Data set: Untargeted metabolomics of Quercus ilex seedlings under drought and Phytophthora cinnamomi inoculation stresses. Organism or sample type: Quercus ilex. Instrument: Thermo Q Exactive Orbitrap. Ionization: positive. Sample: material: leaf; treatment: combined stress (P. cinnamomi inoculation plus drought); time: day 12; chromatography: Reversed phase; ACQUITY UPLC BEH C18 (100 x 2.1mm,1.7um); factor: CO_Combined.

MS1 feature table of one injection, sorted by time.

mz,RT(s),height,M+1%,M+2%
171.0648,30,4.3e6,-,-
189.1230,30,2.8e6,-,-
177.0753,30,2.3e6,-,-
263.0875,30,2.2e6,-,-
335.0389,30,2.0e6,-,-
119.0335,30,1.9e6,-,-
125.0594,30,1.8e6,-,-
293.0979,30,1.7e6,-,-
75.0438,30,1.5e6,-,-
236.0759,30,1.5e6,-,-
89.0230,30,1.3e6,-,-
867.2117,30,1.2e6,-,-
241.0736,31,4.4e6,-,-
153.0543,31,3.2e6,-,-
121.0393,31,3.2e6,-,-
141.0543,31,3.0e6,-,-
307.0790,31,2.1e6,-,-
178.1222,31,1.2e6,-,-
291.0840,31,7.7e6,-,-
173.0553,31,6.3e6,-,-
289.0678,31,3.9e6,-,-
226.1279,31,3.6e6,-,-
143.0336,31,2.9e6,-,-
179.0908,31,1.3e6,-,-
400.1804,31,1.3e6,-,-
238.1279,31,6.7e6,11,-
298.1491,31,4.8e6,12,-
262.1279,31,4.7e6,-,-
131.0101,31,4.2e6,-,-
158.0808,31,3.4e6,-,-
160.0600,31,2.8e6,-,-
172.0600,31,2.3e6,-,-
245.0763,31,2.0e6,-,-
328.1595,31,1.8e6,-,-
181.0524,31,1.7e6,-,-
330.1386,31,1.4e6,-,-
649.2172,31,1.4e6,-,-
123.0471,31,1.2e6,-,-
72.0805,32,9.4e6,-,-
310.1490,32,7.6e6,14,-
113.0342,32,4.6e6,-,-
79.0210,32,2.0e6,-,-
426.0445,32,1.7e6,-,-
256.1385,32,1.2e6,-,-
188.0913,32,6.4e6,-,-
305.0840,32,3.3e6,-,-
107.0700,32,1.5e6,-,-
89.0595,32,6.1e6,-,-
125.0231,32,2.6e6,-,-
408.1185,32,1.7e6,-,-
284.0981,32,1.3e6,-,-
340.1231,33,5.5e6,15,-
344.1333,33,3.3e6,22,-
316.0613,33,1.7e6,36,-
275.0736,33,1.5e6,-,-
292.9953,33,1.5e6,-,-
300.0867,33,1.2e6,-,-
210.0604,33,1.1e7,16,-
189.0726,33,3.4e6,-,-
291.9871,33,2.3e6,-,-
380.0028,33,1.5e6,-,-
345.0788,33,4.1e6,14,-
173.0413,34,1.5e6,-,-
321.9612,35,2.7e6,-,-
233.9452,35,2.9e6,-,-
379.9665,35,1.2e6,-,-
322.1126,35,2.6e6,13,-
234.9531,35,1.3e6,-,-
102.9700,37,1.5e6,-,-
500.1026,38,2.0e6,-,-
102.9700,38,1.8e6,-,-
124.0391,38,7.2e6,7,-
130.0576,38,1.5e6,-,-
123.0550,39,4.8e6,-,-
119.0187,39,1.4e6,-,-
102.1275,39,2.3e6,-,-
229.1543,40,4.6e6,14,-
143.0676,40,4.3e6,5,-
103.0751,40,1.9e6,-,-
85.0646,41,3.9e6,5,-
129.0180,41,6.6e6,6,-
175.0233,41,3.4e6,7,-
157.0129,41,1.6e6,-,-
147.0285,42,3.9e6,6,-
193.0340,42,2.7e6,8,-
150.0773,42,2.2e6,-,-
111.0075,42,1.6e6,-,-
139.0023,42,4.1e6,-,-
291.9508,42,2.9e6,-,-
241.1541,42,1.5e6,15,-
102.9700,43,1.8e6,-,-
152.0703,43,3.9e6,7,-
322.0764,43,1.2e6,-,-
139.0387,43,5.1e6,-,-
116.9857,43,2.2e6,-,-
275.0733,43,1.4e6,-,-
259.0921,45,1.2e7,11,-
260.9926,45,1.8e6,-,-
84.0442,45,3.4e6,-,-
152.0315,46,6.9e6,-,-
229.9742,46,1.6e6,-,-
217.0680,48,1.1e7,8,-
195.0862,48,1.7e6,-,-
240.1437,49,2.7e6,11,-
176.0550,49,1.8e6,-,-
165.0544,50,1.0e7,10,-
136.0755,50,9.1e6,8,-
101.0231,50,3.6e6,-,-
123.0438,50,3.4e6,8,-
115.0388,50,2.7e6,8,-
147.0438,51,2.3e6,11,-
119.0489,51,1.6e6,11,-
526.1548,51,2.0e6,27,-
229.0678,51,1.5e6,-,-
207.0860,52,1.7e6,-,-
226.1281,52,4.9e6,9,-
254.1594,52,1.6e6,12,-
231.0836,52,9.2e6,9,-
261.0366,52,1.6e6,-,-
188.0550,52,1.4e6,-,-
314.0914,52,1.2e6,-,-
209.1016,52,1.2e6,-,-
74.0599,53,3.7e6,-,-
169.0467,54,3.1e6,-,-
171.0283,56,2.0e6,-,-
186.0757,56,1.3e6,9,-
319.0995,58,1.5e6,13,-
268.1036,59,1.3e6,-,-
129.0180,59,2.4e6,6,-
157.0493,60,2.8e6,-,-
116.9857,61,2.2e6,-,-
202.0707,61,1.4e6,-,-
86.0962,62,8.2e6,5,-
171.0285,62,2.8e6,-,-
115.0387,62,1.1e6,-,-
284.0986,64,2.6e6,-,-
302.0867,64,2.3e6,14,-
116.9857,64,2.3e6,-,-
152.0564,64,1.4e6,-,-
212.0914,64,1.2e6,-,-
137.0595,65,5.0e6,9,-
286.0917,65,2.8e6,-,-
197.0806,65,2.0e6,12,-
179.0700,65,7.5e6,11,-
237.0730,65,4.0e6,12,-
476.1756,67,1.8e6,24,-
184.0601,67,2.7e6,9,-
115.0387,67,1.3e6,-,-
294.1543,68,6.0e6,13,-
368.0664,69,1.9e6,18,-
362.1076,70,4.9e6,16,-
221.0917,70,1.8e6,13,-
445.0052,70,1.3e6,17,17
390.1388,70,3.9e6,19,-
443.9978,70,2.7e6,-,-
711.1371,70,1.9e6,31,-
188.0915,71,8.7e6,9,-
170.0809,71,2.2e6,-,-
129.0544,72,7.7e6,-,-
935.0772,73,1.7e6,46,18
220.0812,73,1.5e6,-,-
116.9857,73,2.5e6,-,-
201.0730,74,5.2e6,8,-
116.9857,75,2.5e6,-,-
131.0701,76,1.5e6,-,-
115.0388,77,1.3e6,-,-
141.9584,80,5.8e6,-,-
113.9635,80,2.7e6,-,-
159.9689,80,2.5e6,-,-
227.0910,82,4.3e6,11,-
383.1443,82,2.4e6,20,-
173.0779,83,2.2e6,6,-
116.9857,86,2.7e6,-,-
150.9686,86,4.3e6,-,-
136.9530,86,1.2e6,-,-
118.9424,87,1.3e6,-,-
158.0809,91,1.4e6,9,-
172.9921,91,1.3e6,-,-
286.0917,92,2.3e6,-,-
166.0496,92,1.7e6,-,-
100.1119,95,2.3e6,-,-
149.0023,99,1.9e6,-,-
182.0287,100,1.2e6,-,-
156.0652,102,3.2e6,-,-
399.1255,109,1.6e6,20,-
137.0595,111,3.1e6,8,-
305.0652,111,1.9e6,13,-
184.9852,111,1.6e6,-,-
187.0077,112,1.3e6,-,-
181.9869,113,4.6e6,-,-
214.0892,113,2.9e6,-,-
144.9972,113,1.4e6,-,-
595.1438,114,4.2e6,33,8
161.9693,116,1.5e6,-,-
111.0230,119,1.8e6,-,-
167.9712,121,2.3e6,-,-
229.9270,121,2.4e6,-,-
191.9713,121,1.4e6,-,-
139.0751,122,1.6e6,-,-
215.9477,126,1.1e6,-,-
